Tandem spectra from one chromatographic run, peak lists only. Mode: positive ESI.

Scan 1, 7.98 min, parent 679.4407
strong (>30%): 184.074 677.489 679.439
medium (5-30%): 185.076 197.076 423.196 491.330 505.346 676.451 676.478
weak (<5%): 186.081 211.096 227.127 323.217 351.252 367.211 424.199 492.336

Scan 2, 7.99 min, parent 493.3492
strong (>30%): 491.362 493.344
medium (5-30%): 109.103 119.089 131.090 133.094 139.030 147.122 149.137 153.045 181.070 307.192 331.210 375.287 377.256 391.282 401.331 447.320

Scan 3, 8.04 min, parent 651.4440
strong (>30%): 651.443
medium (5-30%): 227.126 277.215 339.286 395.202 463.330 477.351 491.333 648.462 649.326 649.431
weak (<5%): 109.103 149.134 197.081 211.096 213.111 313.275 505.356

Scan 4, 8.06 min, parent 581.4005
strong (>30%): 579.406 581.400
medium (5-30%): 238.144 269.130 313.274 396.417 578.416
weak (<5%): 121.103 123.120 193.086 208.138 225.108 239.125 241.121 241.141 267.123 335.226 564.533

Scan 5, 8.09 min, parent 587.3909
strong (>30%): 587.390
medium (5-30%): 249.111 265.143
weak (<5%): 135.118 145.108 163.114 173.100 173.126 191.110 209.119 227.129 305.134 313.266 341.303 348.287 349.296 497.415 585.388

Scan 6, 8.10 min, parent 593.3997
strong (>30%): 281.136 591.385 593.403
medium (5-30%): 279.118 282.136 283.144 313.279 337.154 590.411 590.467
weak (<5%): 135.117 253.103 294.216 309.169 321.207 339.170 491.334 523.368

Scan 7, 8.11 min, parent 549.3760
strong (>30%): 549.375
medium (5-30%): 211.096 239.123 341.307 547.394
weak (<5%): 163.114 209.081 240.132 245.142 253.145 267.113 295.133 295.153 311.260 312.257 342.299 347.262 546.385

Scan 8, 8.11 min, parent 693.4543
strong (>30%): 691.510 693.454
medium (5-30%): 211.093 227.127 437.216 505.345 689.493 690.498
weak (<5%): 189.111 353.233 409.256 483.371 506.349 690.391 691.252

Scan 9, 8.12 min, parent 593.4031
strong (>30%): 593.401
medium (5-30%): 281.138 337.160 591.388
weak (<5%): 137.133 152.050 181.092 209.118 223.131 253.105 279.118 282.137 283.147 309.156 313.273 338.167 523.356 590.414

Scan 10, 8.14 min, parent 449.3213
strong (>30%): 447.340 449.323
medium (5-30%): 321.238 363.280 446.298
weak (<5%): 95.086 140.148 179.098 181.117 193.106 195.100 209.136 219.170 249.092 307.184 356.276 377.294 447.276

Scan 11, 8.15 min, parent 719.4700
strong (>30%): 719.470
medium (5-30%): 184.073 211.090 227.123 393.291 437.213 531.367 532.363 716.492 717.489
weak (<5%): 189.112 267.119 347.238 394.312 438.215 509.387 716.630 717.341

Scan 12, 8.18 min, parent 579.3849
strong (>30%): 579.386
medium (5-30%): 267.119 577.406
weak (<5%): 121.100 135.116 159.117 209.086 211.094 225.069 239.088 239.127 268.122 269.134 277.213 313.272 323.143 517.390 576.401

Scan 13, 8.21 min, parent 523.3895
strong (>30%): 521.378
medium (5-30%): 135.121 153.052 155.029 181.087 195.070 209.119 239.091 239.120 265.141 293.204 313.277 335.251 405.318 419.298 421.316 491.342 520.368

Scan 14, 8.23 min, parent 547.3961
strong (>30%): 547.397
medium (5-30%): 209.113 249.145 265.137 545.385
weak (<5%): 147.124 207.101 210.119 225.069 237.114 239.119 249.096 250.145 305.204 313.257 319.230 339.288 545.511

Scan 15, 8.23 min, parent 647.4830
strong (>30%): 645.468 647.484
medium (5-30%): 335.220 644.460
weak (<5%): 109.105 125.102 149.098 161.134 293.206 307.160 309.201 319.223 337.163 337.231 349.226 377.268 391.239 645.319

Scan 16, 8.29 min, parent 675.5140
strong (>30%): 184.073 673.499 675.515
medium (5-30%): 672.480
weak (<5%): 185.079 200.956 313.272 321.234 322.242 335.203 337.271 338.333 365.140 365.193 377.267 378.262 505.348 673.598

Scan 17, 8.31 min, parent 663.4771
strong (>30%): 663.478
medium (5-30%): 351.213 661.469
weak (<5%): 313.275 325.157 335.219 337.267 339.285 349.198 353.221 379.238 407.241 409.260 479.334 505.352 563.393 660.461 660.480

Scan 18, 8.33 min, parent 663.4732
strong (>30%): 661.466 663.478
medium (5-30%): 351.212 660.484
weak (<5%): 141.126 227.128 313.274 319.221 325.163 349.198 353.228 381.195 407.231 409.254 479.336 505.350 647.490 660.427

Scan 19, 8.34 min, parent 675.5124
strong (>30%): 184.073 673.499 675.514
medium (5-30%): 319.223 377.265 672.484
weak (<5%): 184.032 185.077 200.951 321.227 335.217 337.228 363.253 367.253 381.258 489.363 505.352 673.353

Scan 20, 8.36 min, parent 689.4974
strong (>30%): 184.074 689.495
medium (5-30%): 351.213 589.402 687.481
weak (<5%): 185.076 227.130 353.225 379.247 381.258 407.240 409.254 435.273 505.354 590.398 686.480 686.534 687.351

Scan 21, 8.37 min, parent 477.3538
strong (>30%): 475.367 477.350
medium (5-30%): 142.129 152.049 163.163 164.103 187.112 209.117 389.230 389.343 391.308 417.354 442.400 444.406 474.331 474.372 474.407 475.276

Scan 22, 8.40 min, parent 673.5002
strong (>30%): 671.482 673.501
medium (5-30%): 184.074 319.221 335.216
weak (<5%): 227.130 313.273 321.239 333.199 337.273 339.288 361.231 375.248 376.257 377.262 391.237 543.356 670.464

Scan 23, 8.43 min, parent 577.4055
strong (>30%): 577.406
medium (5-30%): 239.125 575.428
weak (<5%): 209.112 237.113 239.063 240.126 273.168 295.152 296.151 339.285 340.291 574.400 574.517

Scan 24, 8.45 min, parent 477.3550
strong (>30%): 475.375 477.356
medium (5-30%): 183.063 209.078 265.128 474.405 475.279 475.421
weak (<5%): 163.125 208.064 210.123 350.264 416.353 428.387 430.384 437.348 443.327 474.445

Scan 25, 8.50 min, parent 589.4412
strong (>30%): 589.441
weak (<5%): 125.097 151.151 171.058 199.088 277.193 279.231 307.259 319.222 337.169 349.226 361.255 463.284 503.317 586.554 587.433 587.463 587.588

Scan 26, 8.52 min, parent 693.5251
strong (>30%): 693.526
medium (5-30%): 381.260 691.502
weak (<5%): 184.075 313.272 382.261 437.284 438.287 507.365 593.439 649.504 690.496

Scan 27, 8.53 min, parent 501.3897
strong (>30%): 501.387
weak (<5%): 126.130 131.083 184.891 199.135 221.145 249.109 289.140 290.147 375.242 376.252 403.342 445.347 457.345 463.355 498.365 499.336 499.378

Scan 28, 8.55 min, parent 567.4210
strong (>30%): 567.419
medium (5-30%): 565.405
weak (<5%): 209.119 223.127 253.138 255.158 296.256 309.164 311.183 312.181 313.275 324.289 325.297 335.250 521.334 521.376 535.393 564.435

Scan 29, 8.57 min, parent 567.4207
strong (>30%): 567.422
medium (5-30%): 209.116 255.156 311.180 313.270 565.408
weak (<5%): 223.131 226.955 239.117 253.135 284.291 295.147 311.148 312.181 324.287 422.399 521.384 564.418

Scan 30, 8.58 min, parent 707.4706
strong (>30%): 707.471
medium (5-30%): 225.109 451.230 505.348 519.367 533.377 704.508 705.499
weak (<5%): 239.129 395.240 452.229 491.341 506.347 520.369 534.381 663.438 677.463 678.475

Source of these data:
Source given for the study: animalia
MS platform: maXis
Preparation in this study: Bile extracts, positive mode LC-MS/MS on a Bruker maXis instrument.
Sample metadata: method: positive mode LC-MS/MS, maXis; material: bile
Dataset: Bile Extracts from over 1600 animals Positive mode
